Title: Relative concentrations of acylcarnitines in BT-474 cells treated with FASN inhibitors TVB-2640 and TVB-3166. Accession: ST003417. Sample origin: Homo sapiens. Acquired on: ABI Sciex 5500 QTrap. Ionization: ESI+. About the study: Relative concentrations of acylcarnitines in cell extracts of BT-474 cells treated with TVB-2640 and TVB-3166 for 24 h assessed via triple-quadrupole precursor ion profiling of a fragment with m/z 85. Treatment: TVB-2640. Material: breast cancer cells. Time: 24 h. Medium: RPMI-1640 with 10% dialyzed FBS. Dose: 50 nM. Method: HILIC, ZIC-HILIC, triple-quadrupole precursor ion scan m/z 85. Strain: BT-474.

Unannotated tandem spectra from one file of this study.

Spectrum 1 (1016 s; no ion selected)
# +++ (>25%)
342.7, 186.2, 208.1, 211.1, 188.2, 186.4, 189.4, 191.0, 196.9, 197.2

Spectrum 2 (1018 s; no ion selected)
# +++ (>25%)
207.9, 331.1, 211.1
# ++ (5-25%)
188.9, 190.1, 216.7, 219.2, 225.4, 260.1, 285.3

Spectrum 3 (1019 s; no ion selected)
# +++ (>25%)
186.0, 210.9, 211.1, 229.5, 244.5, 283.1, 369.6, 185.3, 191.4, 204.1

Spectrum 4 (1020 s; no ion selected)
# +++ (>25%)
211.2, 208.0, 211.4, 341.3, 186.0, 187.2, 190.9, 211.8, 213.0, 282.1

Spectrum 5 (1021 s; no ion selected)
# +++ (>25%)
202.0, 204.2, 242.1, 186.9, 195.1, 202.4, 207.1, 207.8, 210.7, 211.0

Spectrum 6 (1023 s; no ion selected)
# +++ (>25%)
188.0, 206.8, 256.2, 264.0, 296.3, 185.2, 188.4, 200.0, 207.9, 208.2

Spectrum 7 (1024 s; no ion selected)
# +++ (>25%)
185.1, 185.4, 217.1
# ++ (5-25%)
211.1, 225.3, 226.6, 227.5, 248.3, 253.2, 255.0

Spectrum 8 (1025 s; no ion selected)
# +++ (>25%)
188.1, 200.4, 203.1, 241.4, 316.8, 335.2, 360.3, 187.4, 208.3, 210.7

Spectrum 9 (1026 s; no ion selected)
# +++ (>25%)
399.3, 214.6, 186.1, 200.0, 210.4, 211.1, 228.0, 228.9, 194.8, 205.2

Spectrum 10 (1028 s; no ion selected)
# +++ (>25%)
208.0, 226.8, 186.0, 202.5, 215.2, 322.6, 204.3, 208.8, 214.3, 216.1

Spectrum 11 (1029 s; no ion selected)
# +++ (>25%)
230.8, 342.2, 204.2, 201.8, 246.1, 187.4, 192.8, 199.3, 228.1, 234.6

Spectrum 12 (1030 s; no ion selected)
# +++ (>25%)
208.0, 187.9, 203.1, 228.2, 318.0, 186.9, 188.3, 190.2, 204.4, 212.9
